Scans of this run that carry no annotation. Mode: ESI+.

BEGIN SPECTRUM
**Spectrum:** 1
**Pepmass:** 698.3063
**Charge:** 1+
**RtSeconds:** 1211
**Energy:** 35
Product m/z	Rel. Int.
235.948	51
305.011	37
313.026	40
394.178	46
395.193	23
431.003	65
443.464	44
535.171	81
549.574	71
566.930	77
595.255	98
601.369	54
603.156	100
608.882	73
622.191	51
653.219	32
681.045	51
END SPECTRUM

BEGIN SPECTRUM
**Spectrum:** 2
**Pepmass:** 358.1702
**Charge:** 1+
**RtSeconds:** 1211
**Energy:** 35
Product m/z	Rel. Int.
144.948	9
162.824	9
208.852	6
256.235	5
257.102	5
258.760	28
259.823	17
271.198	9
276.245	6
277.052	5
288.913	9
294.322	41
295.092	42
295.966	45
296.973	7
306.956	7
313.680	6
315.965	8
323.718	9
324.846	100
337.224	5
339.851	9
340.717	38
341.864	51
342.947	68
END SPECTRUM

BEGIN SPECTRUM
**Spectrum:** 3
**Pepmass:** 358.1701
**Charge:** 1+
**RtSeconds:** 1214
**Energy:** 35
Product m/z	Rel. Int.
114.961	8
208.827	11
258.954	30
293.714	5
294.317	8
294.972	100
340.765	54
END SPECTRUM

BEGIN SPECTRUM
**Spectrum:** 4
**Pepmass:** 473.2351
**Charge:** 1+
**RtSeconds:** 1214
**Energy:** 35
Product m/z	Rel. Int.
133.066	30
175.180	17
209.084	4
264.095	8
265.026	100
295.039	28
301.967	5
311.058	8
340.910	17
368.671	11
407.049	6
410.964	5
426.978	12
443.307	9
455.216	7
END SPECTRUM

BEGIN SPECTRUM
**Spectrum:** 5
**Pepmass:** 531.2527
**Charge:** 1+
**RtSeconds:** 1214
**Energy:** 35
Product m/z	Rel. Int.
214.206	4
276.992	12
280.051	7
306.818	12
309.056	6
337.093	10
351.064	13
360.109	21
361.194	100
367.065	7
395.337	7
397.151	96
504.327	6
513.060	5
END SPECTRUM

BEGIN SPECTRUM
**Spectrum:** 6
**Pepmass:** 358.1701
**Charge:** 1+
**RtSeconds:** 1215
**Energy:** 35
Product m/z	Rel. Int.
115.048	7
126.899	5
180.063	4
198.100	6
258.794	22
259.792	15
261.051	4
271.222	9
278.283	5
288.927	11
294.324	50
295.181	26
296.054	43
297.082	11
306.870	18
314.076	7
315.156	8
316.129	7
324.318	22
324.994	100
340.769	18
341.879	59
343.040	72
END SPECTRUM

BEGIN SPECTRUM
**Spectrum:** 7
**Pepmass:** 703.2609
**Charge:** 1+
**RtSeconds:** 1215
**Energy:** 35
Product m/z	Rel. Int.
361.143	44
362.704	28
379.344	18
473.181	83
494.772	26
511.087	30
532.395	100
569.224	13
631.382	18
657.058	67
659.079	19
675.758	49
685.101	13
END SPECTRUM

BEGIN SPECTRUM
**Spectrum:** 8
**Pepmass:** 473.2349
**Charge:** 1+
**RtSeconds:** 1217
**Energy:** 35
Product m/z	Rel. Int.
133.106	16
162.897	4
175.201	22
241.228	4
264.089	7
265.125	100
292.763	5
295.096	22
307.340	4
339.321	5
340.878	14
343.161	6
347.230	6
454.960	34
464.181	5
END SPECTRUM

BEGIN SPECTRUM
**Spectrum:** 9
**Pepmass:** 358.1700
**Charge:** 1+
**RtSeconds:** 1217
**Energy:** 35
Product m/z	Rel. Int.
114.957	8
208.967	11
258.849	37
294.265	16
294.954	100
340.051	25
340.844	54
END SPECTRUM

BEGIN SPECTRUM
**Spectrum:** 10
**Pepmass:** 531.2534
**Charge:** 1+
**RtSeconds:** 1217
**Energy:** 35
Product m/z	Rel. Int.
205.230	8
276.844	7
280.285	16
306.912	22
327.287	5
336.813	6
351.094	7
361.172	100
361.935	6
367.159	7
369.140	10
376.701	6
395.847	5
397.056	78
415.117	5
450.109	4
485.050	6
503.357	8
513.012	15
END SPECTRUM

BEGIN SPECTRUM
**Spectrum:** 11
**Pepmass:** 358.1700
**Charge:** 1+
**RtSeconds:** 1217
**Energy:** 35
Product m/z	Rel. Int.
126.977	5
145.022	5
162.955	6
181.047	6
199.079	22
231.255	14
258.949	8
271.228	20
272.988	4
280.153	36
289.004	19
294.290	22
296.288	5
297.135	11
306.871	14
315.194	12
316.378	5
324.316	17
324.929	100
325.954	8
337.339	4
341.935	12
342.917	83
343.946	12
END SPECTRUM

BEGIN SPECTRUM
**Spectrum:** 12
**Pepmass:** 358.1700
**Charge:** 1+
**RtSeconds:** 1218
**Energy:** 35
Product m/z	Rel. Int.
162.816	5
198.204	12
243.151	4
258.265	5
259.004	9
260.020	10
271.287	5
276.715	6
278.235	12
279.117	10
289.291	5
294.133	33
295.108	33
296.054	37
307.239	5
313.161	5
314.117	15
316.299	5
319.110	11
323.301	5
324.894	100
340.690	34
341.698	63
342.806	75
END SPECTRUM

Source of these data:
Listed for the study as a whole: Petroselinum crispum, blank sample
Mass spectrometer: LTQ-FT (Thermo Fisher Scientific)
This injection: organism: Petroselinum crispum; tissue: root; treatment: cultivation shelf grown, 15N labeled; cultivar: Paramount
Dataset: LC-MS analysis of parsley
